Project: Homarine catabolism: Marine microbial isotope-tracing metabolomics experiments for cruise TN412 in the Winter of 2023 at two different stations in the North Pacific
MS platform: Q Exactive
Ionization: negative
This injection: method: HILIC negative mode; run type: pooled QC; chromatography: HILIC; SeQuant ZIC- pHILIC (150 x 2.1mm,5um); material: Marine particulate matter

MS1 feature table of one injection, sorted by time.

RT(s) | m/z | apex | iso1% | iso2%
569 | 61.017 | 8.2e4 | - | -
569 | 118.910 | 8.0e4 | - | -
569 | 356.876 | 7.2e4 | - | -
569 | 267.963 | 4.7e4 | - | -
569 | 358.874 | 9.2e4 | - | -
569 | 96.969 | 7.4e4 | - | -
569 | 169.849 | 4.7e4 | - | -
570 | 212.131 | 6.1e4 | - | -
570 | 222.817 | 5.8e4 | - | -
570 | 330.862 | 4.1e4 | - | -
571 | 61.115 | 2.2e5 | - | -
571 | 386.642 | 4.3e4 | - | -
572 | 61.036 | 8.9e4 | - | -
572 | 388.639 | 5.9e4 | - | -
572 | 211.278 | 3.7e4 | - | -
573 | 390.822 | 9.5e4 | - | -
573 | 208.110 | 5.6e4 | - | -
574 | 61.002 | 2.7e5 | - | -
574 | 263.924 | 1.3e5 | - | -
574 | 207.899 | 5.4e4 | - | -
575 | 141.922 | 7.5e4 | - | -
576 | 267.920 | 1.4e5 | - | -
576 | 220.894 | 9.4e4 | - | -
578 | 378.729 | 5.5e4 | - | -
579 | 296.689 | 9.3e4 | - | -
579 | 78.931 | 8.4e4 | - | -
579 | 179.844 | 8.2e4 | - | -
579 | 184.007 | 5.6e4 | - | -
580 | 265.922 | 2.8e5 | - | -
580 | 181.842 | 1.1e5 | - | -
580 | 96.969 | 5.2e4 | - | -
580 | 177.869 | 2.4e5 | - | -
580 | 205.901 | 1.0e5 | - | -
580 | 375.771 | 9.1e4 | - | -
580 | 373.773 | 8.7e4 | - | -
581 | 101.060 | 1.8e5 | - | -
581 | 175.871 | 1.4e5 | - | -
581 | 292.005 | 1.3e5 | - | -
581 | 61.003 | 1.2e5 | - | -
581 | 117.091 | 1.0e5 | - | -
581 | 274.823 | 1.0e5 | - | -
581 | 138.019 | 9.8e4 | - | -
581 | 371.776 | 6.8e4 | - | -
581 | 380.727 | 4.8e4 | - | -
582 | 162.840 | 2.6e5 | - | -
582 | 179.867 | 1.4e5 | - | -
582 | 102.055 | 1.3e5 | - | -
582 | 80.902 | 1.1e5 | - | -
582 | 61.017 | 1.1e5 | - | -
582 | 276.821 | 9.4e4 | - | -
583 | 298.687 | 1.2e5 | - | -
583 | 376.867 | 1.2e5 | - | -
583 | 80.929 | 1.1e5 | - | -
583 | 264.737 | 9.7e4 | - | -
583 | 374.869 | 8.6e4 | - | -
583 | 330.862 | 7.5e4 | - | -
584 | 83.024 | 1.2e5 | - | -
584 | 262.739 | 8.4e4 | - | -
584 | 393.913 | 7.9e4 | - | -
584 | 124.075 | 5.0e4 | - | -
585 | 61.027 | 1.2e5 | - | -
585 | 157.012 | 6.5e4 | - | -
585 | 96.959 | 5.6e4 | - | -
586 | 216.898 | 1.2e5 | - | -
587 | 114.935 | 4.7e4 | - | -
588 | 218.896 | 2.2e5 | - | -
588 | 61.115 | 2.0e5 | - | -
588 | 61.004 | 8.4e4 | - | -
588 | 390.822 | 5.7e4 | - | -
589 | 91.021 | 2.6e5 | - | -
589 | 61.998 | 1.4e5 | - | -
589 | 490.549 | 3.9e4 | - | -
590 | 290.007 | 1.7e5 | - | -
590 | 284.733 | 1.5e5 | - | -
590 | 63.999 | 1.0e5 | - | -
591 | 286.731 | 1.6e5 | - | -
591 | 358.874 | 1.1e5 | - | -
591 | 109.040 | 9.0e4 | - | -
591 | 424.711 | 4.4e4 | - | -
592 | 388.639 | 6.6e4 | - | -
592 | 169.849 | 6.6e4 | - | -
592 | 283.630 | 5.4e4 | - | -
593 | 356.876 | 8.4e4 | - | -
593 | 91.029 | 6.7e4 | - | -
594 | 61.017 | 2.1e5 | - | -
594 | 115.039 | 6.2e4 | - | -
595 | 61.027 | 9.9e4 | - | -
595 | 222.817 | 7.0e4 | - | -
595 | 151.039 | 4.8e4 | - | -
596 | 120.908 | 9.3e4 | - | -
597 | 138.019 | 8.7e4 | - | -
597 | 224.875 | 7.9e4 | - | -
598 | 163.896 | 1.2e5 | - | -
598 | 118.910 | 8.1e4 | - | -
598 | 206.047 | 7.0e4 | - | -
599 | 165.894 | 1.3e5 | - | -
599 | 283.638 | 4.6e4 | - | -
600 | 164.898 | 4.4e4 | - | -
600 | 171.138 | 4.1e4 | - | -
600 | 414.164 | 3.8e4 | - | -
600 | 167.851 | 3.7e4 | - | -
601 | 162.959 | 1.7e5 | - | -
601 | 226.873 | 6.4e4 | - | -
601 | 170.996 | 3.2e4 | - | -
602 | 156.942 | 4.7e4 | - | -
602 | 330.862 | 4.3e4 | - | -
602 | 332.860 | 3.7e4 | - | -
603 | 90.970 | 1.6e5 | - | -
603 | 144.975 | 3.5e4 | - | -
603 | 146.965 | 3.0e4 | - | -
604 | 337.907 | 9.1e4 | - | -
604 | 339.905 | 4.9e4 | - | -
604 | 96.959 | 3.7e4 | - | -
605 | 188.939 | 1.1e5 | - | -
605 | 166.957 | 6.2e4 | - | -
605 | 312.012 | 5.3e4 | - | -
605 | 127.076 | 4.7e4 | - | -
606 | 122.967 | 1.4e5 | - | -
606 | 61.004 | 5.8e4 | - | -
606 | 272.019 | 5.4e4 | - | -
606 | 377.983 | 3.9e4 | - | -
607 | 228.932 | 1.3e5 | - | -
607 | 94.992 | 5.6e4 | - | -
607 | 335.018 | 5.0e4 | - | -
608 | 116.928 | 2.3e5 | - | -
608 | 172.957 | 1.4e5 | - | -
608 | 253.093 | 1.4e5 | - | -
608 | 171.066 | 9.9e4 | - | -
608 | 80.011 | 6.4e4 | - | -
608 | 71.013 | 5.8e4 | - | -
608 | 154.947 | 5.7e4 | - | -
608 | 114.935 | 4.8e4 | - | -
608 | 86.024 | 4.0e4 | - | -
608 | 210.059 | 1.5e5 | - | -
608 | 91.029 | 7.6e4 | - | -
608 | 294.904 | 5.0e4 | - | -
608 | 137.940 | 4.7e4 | - | -
608 | 124.077 | 2.9e4 | - | -
609 | 333.020 | 6.0e4 | - | -
610 | 180.926 | 6.1e4 | - | -
611 | 92.049 | 1.2e5 | - | -
611 | 346.872 | 5.1e4 | - | -
611 | 123.901 | 4.5e4 | - | -
611 | 157.011 | 4.4e4 | - | -
612 | 260.981 | 1.3e5 | - | -
612 | 146.024 | 5.5e4 | - | -
612 | 211.278 | 4.4e4 | - | -
613 | 141.001 | 1.3e5 | - | -
613 | 224.013 | 6.1e4 | - | -
613 | 194.906 | 5.7e4 | - | -
614 | 258.983 | 1.2e5 | - | -
614 | 180.066 | 5.2e4 | - | -
614 | 212.876 | 4.6e4 | - | -
614 | 99.044 | 2.3e4 | - | -
615 | 149.045 | 5.9e4 | - | -
615 | 82.960 | 4.4e4 | - | -
616 | 103.998 | 8.2e4 | - | -
616 | 179.034 | 6.2e4 | - | -
616 | 171.138 | 4.3e4 | - | -
617 | 74.961 | 6.6e4 | - | -
617 | 132.899 | 5.5e4 | - | -
617 | 161.045 | 4.8e4 | - | -
617 | 79.956 | 3.8e4 | - | -
618 | 106.040 | 1.2e5 | - | -
618 | 148.112 | 4.6e4 | - | -
618 | 137.891 | 3.9e4 | - | -
618 | 197.808 | 3.5e4 | - | -
619 | 93.044 | 4.0e4 | - | -
619 | 217.030 | 1.5e5 | - | -
619 | 242.104 | 8.1e4 | - | -
619 | 165.019 | 7.9e4 | - | -
619 | 324.009 | 6.6e4 | - | -
619 | 140.071 | 4.9e4 | - | -
619 | 247.061 | 3.6e4 | - | -
620 | 212.960 | 5.1e4 | - | -
620 | 150.055 | 4.4e4 | - | -
621 | 266.804 | 6.3e4 | - | -
621 | 199.170 | 3.9e4 | - | -
621 | 157.907 | 3.8e4 | - | -
621 | 136.862 | 3.6e4 | - | -
621 | 169.833 | 3.1e4 | - | -
622 | 237.124 | 1.8e5 | - | -
622 | 132.867 | 9.3e4 | - | -
622 | 130.956 | 8.0e4 | - | -
622 | 209.934 | 4.9e4 | - | -
622 | 361.975 | 4.4e4 | - | -
622 | 94.992 | 3.7e4 | - | -
623 | 140.872 | 1.4e5 | - | -
623 | 119.946 | 1.0e5 | - | -
623 | 156.997 | 9.3e4 | - | -
623 | 166.036 | 8.8e4 | - | -
623 | 61.007 | 4.0e4 | - | -
623 | 229.072 | 3.4e4 | - | -
623 | 201.077 | 2.8e4 | - | -
624 | 210.932 | 1.9e5 | - | -
624 | 152.883 | 1.3e5 | - | -
624 | 135.894 | 1.0e5 | - | -
624 | 268.801 | 9.9e4 | - | -
624 | 170.996 | 9.5e4 | - | -
624 | 328.169 | 6.1e4 | - | -
624 | 188.092 | 5.8e4 | - | -
624 | 88.987 | 5.3e4 | - | -
624 | 290.007 | 5.1e4 | - | -
624 | 164.839 | 5.0e4 | - | -
624 | 172.948 | 4.8e4 | - | -
624 | 172.957 | 4.8e4 | - | -
624 | 189.077 | 4.5e4 | - | -
624 | 293.176 | 4.3e4 | - | -
624 | 174.946 | 3.9e4 | - | -
624 | 135.970 | 3.6e4 | - | -
624 | 126.903 | 3.4e4 | - | -
624 | 216.099 | 2.4e4 | - | -
625 | 330.919 | 1.4e5 | 27 | 39
625 | 130.040 | 1.1e5 | - | -
625 | 286.912 | 8.0e4 | - | -
625 | 304.016 | 7.4e4 | - | -
625 | 155.910 | 7.1e4 | - | -
625 | 258.921 | 6.4e4 | - | -
625 | 162.842 | 5.2e4 | - | -
625 | 329.923 | 4.7e4 | - | -
625 | 212.133 | 4.1e4 | - | -
625 | 157.011 | 3.8e4 | - | -
625 | 146.035 | 2.8e4 | - | -
626 | 406.903 | 1.5e5 | 21 | -
626 | 141.001 | 1.0e5 | - | -
626 | 105.045 | 8.7e4 | - | -
626 | 154.993 | 8.2e4 | - | -
626 | 133.051 | 8.1e4 | - | -
626 | 130.995 | 7.1e4 | - | -
626 | 132.029 | 7.0e4 | - | -
626 | 232.925 | 5.8e4 | - | -
626 | 144.056 | 5.8e4 | - | -
626 | 186.078 | 5.1e4 | - | -
626 | 175.062 | 4.9e4 | - | -
626 | 314.906 | 4.6e4 | - | -
626 | 121.943 | 3.9e4 | - | -
626 | 173.046 | 3.7e4 | - | -
626 | 111.019 | 3.7e4 | - | -
626 | 172.062 | 3.0e4 | - | -
626 | 121.040 | 2.8e4 | - | -
627 | 109.040 | 2.9e5 | - | -
627 | 107.035 | 2.8e5 | - | -
627 | 132.056 | 2.7e5 | - | -
627 | 91.029 | 2.3e5 | - | -
627 | 92.024 | 1.9e5 | - | -
627 | 145.051 | 1.5e5 | - | -
627 | 120.056 | 1.2e5 | - | -
627 | 163.062 | 1.0e5 | - | -
627 | 148.051 | 9.8e4 | - | -
627 | 82.029 | 9.7e4 | - | -
627 | 134.035 | 9.5e4 | - | -
627 | 312.909 | 8.4e4 | - | -
627 | 159.067 | 8.3e4 | - | -
627 | 65.997 | 7.7e4 | - | -
627 | 110.035 | 7.1e4 | - | -
627 | 111.055 | 6.7e4 | - | -
627 | 150.067 | 6.1e4 | - | -
627 | 86.024 | 5.7e4 | - | -
627 | 270.798 | 5.7e4 | - | -
627 | 108.019 | 4.6e4 | - | -
627 | 114.895 | 4.5e4 | - | -
627 | 146.071 | 4.5e4 | - | -
627 | 61.018 | 4.4e4 | - | -
627 | 125.035 | 4.4e4 | - | -
627 | 225.026 | 4.3e4 | - | -
627 | 173.083 | 4.2e4 | - | -
627 | 223.029 | 4.1e4 | - | -
627 | 97.040 | 4.1e4 | - | -
627 | 134.071 | 4.0e4 | - | -
627 | 138.066 | 3.8e4 | - | -
627 | 99.019 | 3.4e4 | - | -
627 | 156.990 | 3.2e4 | - | -
627 | 140.046 | 3.1e4 | - | -
627 | 174.077 | 2.3e4 | - | -
628 | 150.886 | 1.3e5 | - | -
628 | 128.998 | 6.7e4 | - | -
628 | 134.864 | 6.6e4 | - | -
628 | 167.091 | 5.7e4 | - | -
628 | 116.892 | 5.1e4 | - | -
628 | 94.029 | 2.6e4 | - | -
628 | 205.074 | 2.4e4 | - | -
629 | 65.013 | 1.8e5 | - | -
629 | 248.053 | 1.6e5 | - | -
629 | 169.098 | 1.6e5 | - | -
629 | 196.065 | 1.4e5 | - | -
629 | 68.013 | 1.2e5 | - | -
629 | 121.051 | 1.0e5 | - | -
629 | 81.045 | 9.4e4 | - | -
629 | 124.051 | 5.6e4 | - | -
629 | 306.013 | 5.3e4 | - | -
629 | 256.236 | 4.3e4 | - | -
629 | 204.825 | 3.6e4 | - | -
629 | 96.056 | 2.9e4 | - | -
630 | 136.051 | 1.1e5 | - | -
630 | 82.040 | 1.0e5 | - | -
630 | 210.842 | 7.4e4 | - | -
630 | 132.885 | 7.3e4 | - | -
630 | 122.035 | 7.0e4 | - | -
630 | 162.067 | 5.9e4 | - | -
630 | 363.972 | 5.8e4 | - | -
630 | 123.055 | 5.5e4 | - | -
630 | 107.024 | 5.5e4 | - | -
630 | 161.077 | 5.1e4 | - | -
630 | 127.050 | 4.6e4 | - | -
630 | 177.078 | 3.9e4 | - | -
630 | 288.909 | 3.4e4 | - | -
630 | 129.055 | 2.9e4 | - | -
630 | 124.080 | 2.4e4 | - | -
630 | 275.078 | 5.4e4 | - | -
630 | 110.898 | 3.7e4 | - | -
630 | 212.839 | 3.6e4 | - | -
630 | 212.877 | 3.1e4 | - | -
630 | 138.032 | 3.1e4 | - | -
630 | 167.836 | 2.6e4 | - | -
630 | 421.931 | 2.6e4 | - | -
631 | 61.017 | 8.9e4 | - | -
631 | 259.130 | 2.8e4 | - | -
632 | 96.921 | 2.6e5 | - | -
632 | 128.891 | 1.5e5 | - | -
632 | 157.051 | 8.2e4 | - | -
632 | 96.959 | 6.2e4 | - | -
632 | 135.067 | 2.4e4 | - | -
633 | 144.869 | 2.0e5 | - | -
633 | 61.002 | 1.5e5 | - | -
634 | 131.035 | 1.4e5 | - | -
634 | 90.009 | 9.0e4 | - | -
634 | 118.040 | 8.7e4 | - | -
634 | 148.863 | 7.8e4 | - | -
634 | 95.975 | 7.7e4 | - | -
634 | 147.067 | 5.5e4 | - | -
634 | 116.024 | 5.0e4 | - | -
634 | 93.008 | 4.8e4 | - | -
634 | 179.034 | 4.5e4 | - | -
634 | 119.024 | 4.2e4 | - | -
634 | 146.024 | 2.8e4 | - | -
635 | 68.013 | 8.9e4 | - | -
635 | 149.045 | 8.9e4 | - | -
635 | 82.040 | 7.6e4 | - | -
635 | 82.029 | 6.3e4 | - | -
635 | 143.045 | 6.2e4 | - | -
635 | 348.889 | 6.2e4 | - | -
635 | 114.019 | 3.6e4 | - | -
635 | 61.004 | 3.2e4 | - | -
635 | 329.923 | 3.1e4 | - | -
636 | 146.866 | 2.1e5 | - | -
636 | 148.112 | 2.8e4 | - | -
636 | 100.003 | 2.1e4 | - | -
637 | 346.891 | 1.4e5 | - | -
637 | 155.011 | 1.2e5 | - | -
637 | 105.018 | 6.9e4 | - | -
637 | 226.950 | 2.1e4 | - | -
638 | 66.009 | 3.9e4 | - | -
638 | 211.278 | 2.8e4 | - | -
638 | 114.935 | 2.1e4 | - | -
639 | 198.954 | 4.5e4 | - | -
640 | 76.958 | 2.3e4 | - | -
641 | 137.891 | 2.7e4 | - | -
641 | 284.268 | 2.4e4 | - | -
641 | 204.825 | 2.0e4 | - | -
642 | 187.061 | 3.2e4 | - | -
643 | 377.086 | 2.1e4 | - | -
643 | 172.062 | 3.9e4 | - | -
643 | 61.005 | 2.5e4 | - | -
643 | 314.906 | 1.5e4 | - | -
645 | 99.008 | 2.4e4 | - | -
646 | 256.236 | 2.7e4 | - | -
646 | 99.925 | 2.1e4 | - | -
647 | 137.035 | 1.8e4 | - | -
648 | 289.070 | 1.6e5 | 11 | 38
648 | 61.027 | 3.2e4 | - | -
648 | 140.001 | 2.3e4 | - | -
648 | 171.138 | 1.9e4 | - | -
649 | 164.038 | 2.2e4 | - | -
650 | 61.004 | 3.5e4 | - | -
650 | 253.093 | 2.2e4 | - | -
651 | 70.945 | 2.8e5 | - | -
652 | 80.916 | 2.3e5 | - | -
652 | 286.880 | 7.7e4 | - | -
653 | 217.048 | 2.1e5 | 9 | 39
653 | 146.024 | 2.0e4 | - | -
653 | 143.070 | 1.8e4 | - | -
653 | 99.044 | 1.5e4 | - | -
653 | 93.017 | 1.5e4 | - | -
654 | 61.001 | 1.5e5 | - | -
654 | 129.892 | 1.4e4 | - | -
655 | 107.035 | 1.8e5 | - | -
655 | 132.056 | 1.5e5 | - | -
655 | 145.051 | 1.2e5 | - | -
655 | 91.029 | 1.2e5 | - | -
655 | 131.035 | 7.5e4 | - | -
655 | 121.051 | 6.4e4 | - | -
655 | 163.062 | 6.3e4 | - | -
655 | 118.040 | 6.1e4 | - | -
655 | 122.035 | 5.8e4 | - | -
655 | 181.071 | 4.7e4 | - | -
655 | 147.067 | 3.8e4 | - | -
655 | 107.024 | 3.8e4 | - | -
655 | 186.078 | 3.6e4 | - | -
655 | 144.056 | 2.8e4 | - | -
655 | 133.040 | 2.4e4 | - | -
